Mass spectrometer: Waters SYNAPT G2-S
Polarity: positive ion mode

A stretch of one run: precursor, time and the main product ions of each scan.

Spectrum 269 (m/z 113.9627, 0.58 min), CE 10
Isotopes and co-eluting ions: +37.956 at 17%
top [>50%] at m/z 80.1349 111.2164.

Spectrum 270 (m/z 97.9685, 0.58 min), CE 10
top [>50%] at m/z 52.6645 87.2930 94.5225.

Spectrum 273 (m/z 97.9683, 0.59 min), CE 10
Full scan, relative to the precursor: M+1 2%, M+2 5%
top [>50%] at m/z 71.0840 74.9547.

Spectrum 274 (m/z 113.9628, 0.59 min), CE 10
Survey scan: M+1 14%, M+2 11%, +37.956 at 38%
top [>50%] at m/z 94.6788.

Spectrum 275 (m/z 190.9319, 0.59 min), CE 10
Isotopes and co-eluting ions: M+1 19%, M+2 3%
top [>50%] at m/z 60.4345 76.5967 76.8478 84.6776 91.8185 93.3153 112.9566 174.1134.

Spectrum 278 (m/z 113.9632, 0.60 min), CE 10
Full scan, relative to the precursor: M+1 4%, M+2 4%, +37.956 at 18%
top [>50%] at m/z 84.7742.

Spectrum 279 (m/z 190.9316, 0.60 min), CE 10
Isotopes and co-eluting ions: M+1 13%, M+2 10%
top [>50%] at m/z 59.0194 62.0921 128.9145 176.1091 186.9910.

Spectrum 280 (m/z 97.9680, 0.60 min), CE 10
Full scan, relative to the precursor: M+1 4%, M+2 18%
top [>50%] at m/z 52.7703 62.8643 68.5948.

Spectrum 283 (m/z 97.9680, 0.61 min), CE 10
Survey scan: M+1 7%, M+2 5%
top [>50%] at m/z 78.8551 88.3916 94.5536.

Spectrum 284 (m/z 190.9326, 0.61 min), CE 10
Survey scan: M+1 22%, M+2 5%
top [>50%] at m/z 56.6847 59.7046 61.1862 64.3759 73.1103 90.3356 91.8605 95.3162 99.8241 151.6719 159.7740.

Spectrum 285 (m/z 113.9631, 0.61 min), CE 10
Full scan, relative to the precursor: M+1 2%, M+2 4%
top [>50%] at m/z 51.4972 65.6650 76.9183 99.0153 99.7354 101.3928 109.6283.

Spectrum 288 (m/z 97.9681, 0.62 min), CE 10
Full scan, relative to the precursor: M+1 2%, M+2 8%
top [>50%] at m/z 71.0477 79.5296.

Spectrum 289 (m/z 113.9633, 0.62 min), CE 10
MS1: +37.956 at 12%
top [>50%] at m/z 59.5790.

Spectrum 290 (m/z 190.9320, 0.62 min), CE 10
top [>50%] at m/z 57.0120 70.3093 73.4415 104.9017 118.9814 119.8297 180.3083.

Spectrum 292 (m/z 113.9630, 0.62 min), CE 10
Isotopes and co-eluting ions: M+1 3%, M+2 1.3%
top [>50%] at m/z 54.0563 58.3998 101.9410.

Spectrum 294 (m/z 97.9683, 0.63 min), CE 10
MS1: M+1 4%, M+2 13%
top [>50%] at m/z 71.1408 71.6120 79.2437.

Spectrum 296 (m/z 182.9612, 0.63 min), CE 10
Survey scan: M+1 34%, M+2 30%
top [>50%] at m/z 96.9356 108.8505.
high [20-50%] at m/z 63.9802 97.9703 98.9757.

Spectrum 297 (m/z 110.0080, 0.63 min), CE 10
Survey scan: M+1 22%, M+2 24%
top [>50%] at m/z 65.2553 72.5365 77.3657 77.7737 100.0276 107.9121.

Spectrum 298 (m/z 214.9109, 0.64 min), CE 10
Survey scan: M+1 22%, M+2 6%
top [>50%] at m/z 156.9551 176.9605.
high [20-50%] at m/z 132.9728 154.9754 174.9651.
mid [5-20%] at m/z 64.8834.

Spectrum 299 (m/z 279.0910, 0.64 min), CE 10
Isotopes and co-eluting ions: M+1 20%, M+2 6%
top [>50%] at m/z 180.9517 201.0431 279.0898.
high [20-50%] at m/z 84.9577 141.0014 156.1895 171.8503 173.0523 178.9520 193.8105 198.9381 199.9493 232.9323 239.8844 239.8934.
mid [5-20%] at m/z 231.9195.

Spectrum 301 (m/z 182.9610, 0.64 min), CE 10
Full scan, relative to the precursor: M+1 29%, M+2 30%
top [>50%] at m/z 140.0502.
high [20-50%] at m/z 52.0759 79.9492 110.8617 122.9454.

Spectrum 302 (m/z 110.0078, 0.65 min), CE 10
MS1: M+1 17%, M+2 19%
top [>50%] at m/z 105.4293.

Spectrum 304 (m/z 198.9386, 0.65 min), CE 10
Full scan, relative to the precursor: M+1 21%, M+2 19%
top [>50%] at m/z 108.9620 110.9781 184.9540 184.9658.
high [20-50%] at m/z 68.0222 182.9597 184.9601.

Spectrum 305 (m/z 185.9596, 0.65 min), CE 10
top [>50%] at m/z 124.9589 126.9710 166.9801.
high [20-50%] at m/z 119.9635 127.1415 130.9531.

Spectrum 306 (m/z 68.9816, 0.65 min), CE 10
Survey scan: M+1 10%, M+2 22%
top [>50%] at m/z 60.4560.

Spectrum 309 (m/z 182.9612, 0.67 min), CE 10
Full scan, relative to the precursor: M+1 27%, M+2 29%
top [>50%] at m/z 82.9639 82.9840 155.0431.
high [20-50%] at m/z 51.9719 119.0856 125.0588 126.9711 153.0115 173.0753 176.2084.

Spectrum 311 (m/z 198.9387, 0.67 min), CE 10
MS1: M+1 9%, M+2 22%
top [>50%] at m/z 108.9593 183.9578.
high [20-50%] at m/z 61.9734 63.0675 100.9745 122.9333 138.9713 157.9639 182.8557 182.9585.
mid [5-20%] at m/z 108.9633.

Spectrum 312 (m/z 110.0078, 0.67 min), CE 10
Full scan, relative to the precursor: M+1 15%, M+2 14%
top [>50%] at m/z 72.3321.
high [20-50%] at m/z 54.8514 60.2364 67.6406 77.6176.

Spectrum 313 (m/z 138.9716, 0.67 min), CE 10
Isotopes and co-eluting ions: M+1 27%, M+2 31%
top [>50%] at m/z 81.9671 98.9765.

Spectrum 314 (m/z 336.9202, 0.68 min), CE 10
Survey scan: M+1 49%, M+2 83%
top [>50%] at m/z 137.9090 138.9700 182.9606 216.9012 280.9317.
high [20-50%] at m/z 108.9617 184.9648 193.2085 210.9026 238.9190 293.9686 296.9418 317.1801.
